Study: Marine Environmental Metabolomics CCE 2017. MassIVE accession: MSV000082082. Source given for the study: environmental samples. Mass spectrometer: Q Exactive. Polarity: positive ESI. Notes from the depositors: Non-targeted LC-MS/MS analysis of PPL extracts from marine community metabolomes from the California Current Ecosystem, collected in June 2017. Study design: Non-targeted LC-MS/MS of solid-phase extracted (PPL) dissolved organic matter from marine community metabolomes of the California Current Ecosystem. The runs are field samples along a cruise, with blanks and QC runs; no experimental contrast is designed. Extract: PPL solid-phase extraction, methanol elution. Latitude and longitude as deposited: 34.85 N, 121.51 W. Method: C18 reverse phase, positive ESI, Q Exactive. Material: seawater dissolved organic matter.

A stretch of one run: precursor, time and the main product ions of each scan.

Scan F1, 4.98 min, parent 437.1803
| peak_mz | Intensity |
| :-: | :-: |
| 109.0652 | 42 |
| 241.1226 | 38 |
| 253.1231 | 38 |
| 267.1375 | 47 |
| 271.1322 | 34 |
| 309.1483 | 53 |
| 313.1438 | 43 |
| 327.1234 | 37 |
| 327.1589 | 60 |
| 337.1432 | 43 |
| 355.1545 | 87 |
| 373.1231 | 52 |
| 373.1659 | 78 |
| 383.1486 | 54 |
| 391.1833 | 45 |
| 401.1618 | 82 |
| 419.1308 | 54 |
| 419.1767 | 100 |

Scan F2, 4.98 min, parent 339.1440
| peak_mz | Intensity |
| :-: | :-: |
| 159.1171 | 29 |
| 187.1119 | 34 |
| 201.1273 | 25 |
| 215.1073 | 28 |
| 229.1226 | 43 |
| 231.1381 | 25 |
| 233.1165 | 24 |
| 247.1331 | 32 |
| 257.1176 | 41 |
| 257.1534 | 26 |
| 275.1277 | 64 |
| 275.1635 | 24 |
| 293.1377 | 50 |
| 303.1228 | 45 |
| 303.1589 | 25 |
| 321.1338 | 58 |
| 321.1704 | 24 |
| 339.1433 | 100 |

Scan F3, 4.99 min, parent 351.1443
| peak_mz | Intensity |
| :-: | :-: |
| 199.1119 | 26 |
| 213.1278 | 28 |
| 217.1225 | 22 |
| 227.1071 | 25 |
| 241.1227 | 33 |
| 243.1386 | 25 |
| 245.1172 | 34 |
| 259.1326 | 37 |
| 269.1174 | 32 |
| 269.1531 | 23 |
| 287.1276 | 64 |
| 287.1638 | 35 |
| 305.1383 | 49 |
| 315.1225 | 40 |
| 315.1589 | 32 |
| 333.1338 | 76 |
| 333.1713 | 33 |
| 351.1438 | 100 |

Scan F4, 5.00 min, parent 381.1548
| peak_mz | Intensity |
| :-: | :-: |
| 157.1013 | 28 |
| 211.1121 | 30 |
| 229.1226 | 37 |
| 243.1385 | 48 |
| 253.1231 | 31 |
| 257.1175 | 34 |
| 271.1328 | 52 |
| 275.1279 | 28 |
| 289.1434 | 44 |
| 299.1277 | 62 |
| 299.1638 | 35 |
| 303.1226 | 28 |
| 317.1385 | 97 |
| 335.1495 | 43 |
| 345.1341 | 64 |
| 345.1711 | 43 |
| 363.1447 | 100 |
| 381.1547 | 86 |

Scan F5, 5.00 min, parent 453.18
| peak_mz | Intensity |
| :-: | :-: |
| 107.0857 | 25 |
| 109.0649 | 25 |
| 283.1324 | 23 |
| 297.1485 | 23 |
| 325.1440 | 37 |
| 329.1390 | 29 |
| 343.1551 | 38 |
| 353.1372 | 26 |
| 361.1678 | 25 |
| 371.1497 | 53 |
| 375.1447 | 25 |
| 389.1617 | 55 |
| 399.1404 | 29 |
| 407.1730 | 23 |
| 417.1505 | 51 |
| 435.1657 | 58 |
| 447.3479 | 40 |
| 453.1747 | 100 |

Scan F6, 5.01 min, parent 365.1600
| peak_mz | Intensity |
| :-: | :-: |
| 157.1014 | 30 |
| 171.1171 | 31 |
| 199.1121 | 30 |
| 213.1275 | 34 |
| 227.1074 | 33 |
| 227.1438 | 30 |
| 241.1225 | 36 |
| 255.1384 | 53 |
| 257.1534 | 30 |
| 259.1325 | 37 |
| 273.1486 | 45 |
| 283.1331 | 48 |
| 301.1434 | 90 |
| 319.1176 | 31 |
| 319.1552 | 50 |
| 329.1386 | 58 |
| 347.1504 | 91 |
| 365.1607 | 100 |

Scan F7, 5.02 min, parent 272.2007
| peak_mz | Intensity |
| :-: | :-: |
| 94.0652 | 6 |
| 121.1013 | 12 |
| 123.0803 | 5 |
| 135.1170 | 14 |
| 158.0967 | 4 |
| 160.1122 | 3 |
| 172.1122 | 12 |
| 179.1433 | 4 |
| 184.1118 | 2 |
| 185.1199 | 2 |
| 188.1436 | 4 |
| 198.1274 | 2 |
| 212.1435 | 5 |
| 214.1590 | 4 |
| 215.1680 | 2 |
| 230.1538 | 2 |
| 254.1905 | 12 |
| 272.2008 | 100 |

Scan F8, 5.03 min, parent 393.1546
| peak_mz | Intensity |
| :-: | :-: |
| 89.0598 | 51 |
| 133.0860 | 26 |
| 227.1077 | 16 |
| 241.1225 | 20 |
| 255.1382 | 21 |
| 269.1176 | 16 |
| 283.1332 | 29 |
| 285.1483 | 17 |
| 287.1282 | 18 |
| 301.1429 | 21 |
| 311.1274 | 28 |
| 329.1385 | 47 |
| 347.1500 | 36 |
| 357.1338 | 30 |
| 357.1717 | 19 |
| 375.1440 | 55 |
| 375.1840 | 19 |
| 393.1538 | 100 |

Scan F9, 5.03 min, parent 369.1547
| peak_mz | Intensity |
| :-: | :-: |
| 171.1173 | 34 |
| 173.0963 | 31 |
| 189.0918 | 32 |
| 203.1069 | 34 |
| 217.1229 | 38 |
| 231.1383 | 32 |
| 241.1227 | 42 |
| 243.1379 | 31 |
| 245.1178 | 49 |
| 259.1331 | 62 |
| 269.1171 | 33 |
| 287.1276 | 88 |
| 305.1382 | 100 |
| 315.1227 | 45 |
| 323.1502 | 42 |
| 333.1335 | 71 |
| 351.1444 | 66 |
| 369.1495 | 31 |

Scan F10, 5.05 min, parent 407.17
| peak_mz | Intensity |
| :-: | :-: |
| 241.1226 | 22 |
| 243.1376 | 17 |
| 255.1381 | 22 |
| 269.1529 | 21 |
| 283.1328 | 24 |
| 297.1480 | 33 |
| 301.1435 | 21 |
| 315.1224 | 19 |
| 315.1598 | 23 |
| 325.1435 | 32 |
| 329.1392 | 19 |
| 343.1174 | 19 |
| 343.1552 | 45 |
| 361.1276 | 19 |
| 361.1661 | 30 |
| 371.1502 | 35 |
| 389.1607 | 59 |
| 407.1711 | 100 |

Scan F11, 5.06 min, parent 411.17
| peak_mz | Intensity |
| :-: | :-: |
| 157.1011 | 36 |
| 203.1071 | 34 |
| 255.1385 | 37 |
| 259.1322 | 37 |
| 283.1332 | 57 |
| 287.1277 | 52 |
| 301.1432 | 69 |
| 305.1378 | 35 |
| 311.1276 | 46 |
| 319.1541 | 40 |
| 329.1386 | 93 |
| 329.1757 | 35 |
| 333.1340 | 34 |
| 347.1497 | 100 |
| 357.1344 | 51 |
| 365.1611 | 50 |
| 375.1443 | 90 |
| 393.1544 | 83 |

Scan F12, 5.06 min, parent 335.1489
| peak_mz | Intensity |
| :-: | :-: |
| 159.1173 | 21 |
| 171.1172 | 20 |
| 173.0964 | 21 |
| 183.1171 | 18 |
| 187.1121 | 21 |
| 201.1275 | 21 |
| 215.1067 | 18 |
| 225.1278 | 22 |
| 229.1222 | 32 |
| 243.1380 | 39 |
| 253.1230 | 19 |
| 271.1331 | 55 |
| 289.1079 | 18 |
| 289.1439 | 53 |
| 299.1282 | 30 |
| 299.1645 | 20 |
| 317.1398 | 59 |
| 335.1501 | 100 |

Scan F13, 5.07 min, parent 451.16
| peak_mz | Intensity |
| :-: | :-: |
| 159.0806 | 42 |
| 215.1066 | 44 |
| 297.1496 | 41 |
| 313.1435 | 48 |
| 327.1602 | 45 |
| 341.1399 | 50 |
| 351.1600 | 42 |
| 369.1282 | 56 |
| 369.1731 | 67 |
| 387.1384 | 61 |
| 387.1894 | 42 |
| 397.1685 | 53 |
| 405.1499 | 44 |
| 415.1839 | 59 |
| 433.1400 | 100 |
| 433.1935 | 52 |
| 433.3077 | 46 |
| 447.3484 | 53 |

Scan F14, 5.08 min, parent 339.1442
| peak_mz | Intensity |
| :-: | :-: |
| 159.1172 | 28 |
| 173.0960 | 28 |
| 187.1119 | 39 |
| 201.1281 | 30 |
| 205.1229 | 27 |
| 215.1074 | 38 |
| 229.1228 | 66 |
| 233.1176 | 36 |
| 247.1324 | 40 |
| 257.1176 | 48 |
| 275.1281 | 78 |
| 275.1638 | 29 |
| 293.1386 | 48 |
| 303.1230 | 51 |
| 303.1590 | 32 |
| 321.1338 | 73 |
| 321.1710 | 27 |
| 339.1430 | 100 |

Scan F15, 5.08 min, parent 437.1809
| peak_mz | Intensity |
| :-: | :-: |
| 107.0858 | 37 |
| 253.1222 | 42 |
| 285.1486 | 48 |
| 295.1323 | 44 |
| 309.1482 | 57 |
| 313.1429 | 50 |
| 327.1230 | 39 |
| 327.1594 | 65 |
| 337.1413 | 53 |
| 345.1703 | 39 |
| 355.1547 | 94 |
| 373.1210 | 52 |
| 373.1696 | 73 |
| 383.1492 | 49 |
| 391.1823 | 62 |
| 401.1622 | 91 |
| 419.1302 | 41 |
| 419.1763 | 100 |

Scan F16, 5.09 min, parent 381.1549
| peak_mz | Intensity |
| :-: | :-: |
| 171.1171 | 31 |
| 229.1228 | 34 |
| 243.1384 | 39 |
| 253.1232 | 31 |
| 257.1175 | 40 |
| 271.1330 | 63 |
| 289.1435 | 55 |
| 299.1277 | 75 |
| 299.1641 | 44 |
| 317.1389 | 95 |
| 317.1750 | 34 |
| 327.1227 | 35 |
| 335.1492 | 56 |
| 345.1338 | 72 |
| 345.1710 | 38 |
| 363.1451 | 100 |
| 363.1828 | 32 |
| 381.1514 | 98 |

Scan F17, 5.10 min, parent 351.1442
| peak_mz | Intensity |
| :-: | :-: |
| 145.1015 | 19 |
| 171.1172 | 22 |
| 199.1120 | 27 |
| 213.1278 | 24 |
| 227.1068 | 19 |
| 241.1227 | 36 |
| 245.1169 | 33 |
| 259.1325 | 39 |
| 269.1174 | 28 |
| 269.1537 | 21 |
| 287.1279 | 65 |
| 287.1638 | 25 |
| 305.1386 | 44 |
| 315.1229 | 30 |
| 315.1592 | 30 |
| 333.1335 | 59 |
| 333.1711 | 33 |
| 351.1437 | 100 |

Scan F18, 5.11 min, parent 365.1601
| peak_mz | Intensity |
| :-: | :-: |
| 157.1014 | 27 |
| 171.1170 | 33 |
| 187.1122 | 26 |
| 203.1069 | 28 |
| 227.1435 | 31 |
| 229.1226 | 27 |
| 241.1227 | 37 |
| 255.1384 | 44 |
| 259.1331 | 31 |
| 273.1487 | 43 |
| 283.1329 | 55 |
| 287.1279 | 27 |
| 301.1432 | 89 |
| 319.1552 | 57 |
| 329.1386 | 69 |
| 347.1127 | 29 |
| 347.1503 | 99 |
| 365.1607 | 100 |

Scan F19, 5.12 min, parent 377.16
| peak_mz | Intensity |
| :-: | :-: |
| 157.1017 | 12 |
| 197.1328 | 13 |
| 199.1116 | 11 |
| 211.1125 | 11 |
| 225.1280 | 15 |
| 229.1227 | 14 |
| 243.1387 | 14 |
| 267.1379 | 19 |
| 269.1534 | 12 |
| 271.1328 | 18 |
| 285.1485 | 21 |
| 295.1324 | 17 |
| 313.1430 | 39 |
| 331.1171 | 11 |
| 331.1550 | 31 |
| 341.1387 | 20 |
| 359.1503 | 47 |
| 377.1599 | 100 |

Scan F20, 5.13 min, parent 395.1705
| peak_mz | Intensity |
| :-: | :-: |
| 229.1224 | 36 |
| 257.1535 | 31 |
| 267.1378 | 31 |
| 271.1328 | 40 |
| 285.1485 | 55 |
| 289.1434 | 34 |
| 295.1325 | 31 |
| 303.1590 | 32 |
| 313.1432 | 71 |
| 331.1174 | 41 |
| 331.1543 | 100 |
| 341.1390 | 44 |
| 349.1281 | 32 |
| 349.1656 | 47 |
| 359.1497 | 71 |
| 377.1220 | 32 |
| 377.1607 | 81 |
| 395.1707 | 95 |

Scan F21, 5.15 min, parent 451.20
| peak_mz | Intensity |
| :-: | :-: |
| 109.0650 | 48 |
| 281.1537 | 50 |
| 295.1321 | 48 |
| 313.1434 | 49 |
| 323.1652 | 53 |
| 341.1754 | 61 |
| 359.1494 | 52 |
| 369.1319 | 69 |
| 369.1729 | 90 |
| 387.1372 | 63 |
| 387.1873 | 62 |
| 397.1699 | 50 |
| 405.1536 | 54 |
| 415.1273 | 56 |
| 415.1842 | 68 |
| 433.1413 | 100 |
| 433.2020 | 49 |
| 447.3474 | 54 |

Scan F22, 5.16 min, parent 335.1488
| peak_mz | Intensity |
| :-: | :-: |
| 159.1171 | 19 |
| 161.0964 | 20 |
| 171.1169 | 23 |
| 183.1168 | 21 |
| 187.1119 | 23 |
| 201.1283 | 21 |
| 211.1124 | 20 |
| 225.1277 | 24 |
| 229.1227 | 35 |
| 243.1384 | 39 |
| 253.1224 | 19 |
| 271.1330 | 52 |
| 275.1284 | 23 |
| 289.1436 | 51 |
| 299.1273 | 30 |
| 317.1391 | 60 |
| 317.1767 | 21 |
| 335.1498 | 100 |

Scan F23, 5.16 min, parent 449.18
| peak_mz | Intensity |
| :-: | :-: |
| 83.0495 | 36 |
| 95.0492 | 32 |
| 107.0857 | 32 |
| 109.0649 | 38 |
| 119.0858 | 39 |
| 157.1014 | 35 |
| 161.0961 | 43 |
| 215.1072 | 34 |
| 321.1482 | 38 |
| 325.1441 | 46 |
| 339.1597 | 60 |
| 357.1710 | 50 |
| 367.1541 | 64 |
| 385.1691 | 64 |
| 403.1806 | 49 |
| 413.1577 | 58 |
| 431.1711 | 100 |
| 447.3478 | 35 |

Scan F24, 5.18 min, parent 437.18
| peak_mz | Intensity |
| :-: | :-: |
| 173.0963 | 40 |
| 253.1232 | 38 |
| 267.1393 | 40 |
| 285.1494 | 37 |
| 299.1284 | 35 |
| 309.1486 | 46 |
| 313.1435 | 43 |
| 327.1601 | 60 |
| 337.1438 | 49 |
| 355.1550 | 83 |
| 373.1281 | 40 |
| 373.1675 | 100 |
| 383.1502 | 56 |
| 391.1318 | 36 |
| 391.1797 | 51 |
| 401.1619 | 75 |
| 419.1300 | 36 |
| 419.1751 | 96 |

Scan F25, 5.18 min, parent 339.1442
| peak_mz | Intensity |
| :-: | :-: |
| 159.1174 | 37 |
| 173.0966 | 38 |
| 173.1328 | 35 |
| 187.1122 | 46 |
| 215.1071 | 48 |
| 229.1226 | 57 |
| 231.1383 | 41 |
| 233.1174 | 50 |
| 247.1325 | 52 |
| 257.1172 | 52 |
| 257.1541 | 38 |
| 275.1280 | 96 |
| 293.1375 | 81 |
| 303.1223 | 69 |
| 303.1587 | 46 |
| 321.1334 | 91 |
| 321.1703 | 41 |
| 339.1440 | 100 |

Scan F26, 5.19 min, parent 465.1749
| peak_mz | Intensity |
| :-: | :-: |
| 107.0858 | 24 |
| 119.0855 | 23 |
| 135.0807 | 22 |
| 171.1169 | 22 |
| 177.0913 | 25 |
| 267.1369 | 22 |
| 281.1164 | 23 |
| 337.1432 | 24 |
| 355.1522 | 30 |
| 383.1432 | 33 |
| 383.1870 | 23 |
| 401.1573 | 42 |
| 411.1879 | 31 |
| 429.1458 | 38 |
| 447.1581 | 55 |
| 447.2095 | 27 |
| 447.3441 | 30 |
| 465.1732 | 100 |

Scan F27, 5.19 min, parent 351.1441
| peak_mz | Intensity |
| :-: | :-: |
| 171.1168 | 22 |
| 199.1116 | 24 |
| 213.1277 | 22 |
| 217.1227 | 20 |
| 241.1227 | 29 |
| 243.1378 | 25 |
| 245.1172 | 26 |
| 259.1328 | 35 |
| 269.1176 | 27 |
| 269.1533 | 21 |
| 287.1277 | 55 |
| 287.1638 | 32 |
| 305.1379 | 48 |
| 315.1224 | 41 |
| 315.1588 | 33 |
| 333.1335 | 68 |
| 333.1711 | 37 |
| 351.1441 | 100 |

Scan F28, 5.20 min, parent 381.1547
| peak_mz | Intensity |
| :-: | :-: |
| 119.0858 | 38 |
| 215.1073 | 38 |
| 229.1228 | 47 |
| 243.1378 | 44 |
| 257.1173 | 46 |
| 271.1329 | 63 |
| 289.1432 | 50 |
| 299.1276 | 77 |
| 299.1638 | 35 |
| 317.1383 | 100 |
| 317.1746 | 35 |
| 327.1226 | 34 |
| 335.1490 | 59 |
| 345.1339 | 77 |
| 345.1710 | 37 |
| 363.1443 | 98 |
| 363.1821 | 38 |
| 381.1537 | 94 |

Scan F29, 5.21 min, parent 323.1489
| peak_mz | Intensity |
| :-: | :-: |
| 119.0858 | 34 |
| 145.1012 | 37 |
| 157.1014 | 36 |
| 159.1171 | 32 |
| 171.1170 | 42 |
| 189.1276 | 32 |
| 203.1069 | 36 |
| 213.1276 | 43 |
| 217.1225 | 55 |
| 231.1384 | 51 |
| 241.1228 | 36 |
| 259.1331 | 80 |
| 277.1436 | 65 |
| 287.1280 | 54 |
| 305.1023 | 31 |
| 305.1388 | 93 |
| 305.1750 | 37 |
| 323.1493 | 100 |

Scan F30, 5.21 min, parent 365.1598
| peak_mz | Intensity |
| :-: | :-: |
| 157.1017 | 23 |
| 171.1171 | 25 |
| 173.0965 | 23 |
| 213.1274 | 26 |
| 227.1076 | 23 |
| 227.1430 | 25 |
| 241.1228 | 35 |
| 255.1381 | 44 |
| 259.1327 | 28 |
| 273.1487 | 44 |
| 283.1329 | 45 |
| 301.1434 | 80 |
| 319.1546 | 51 |
| 329.1389 | 46 |
| 329.1756 | 24 |
| 347.1116 | 26 |
| 347.1502 | 77 |
| 365.1604 | 100 |
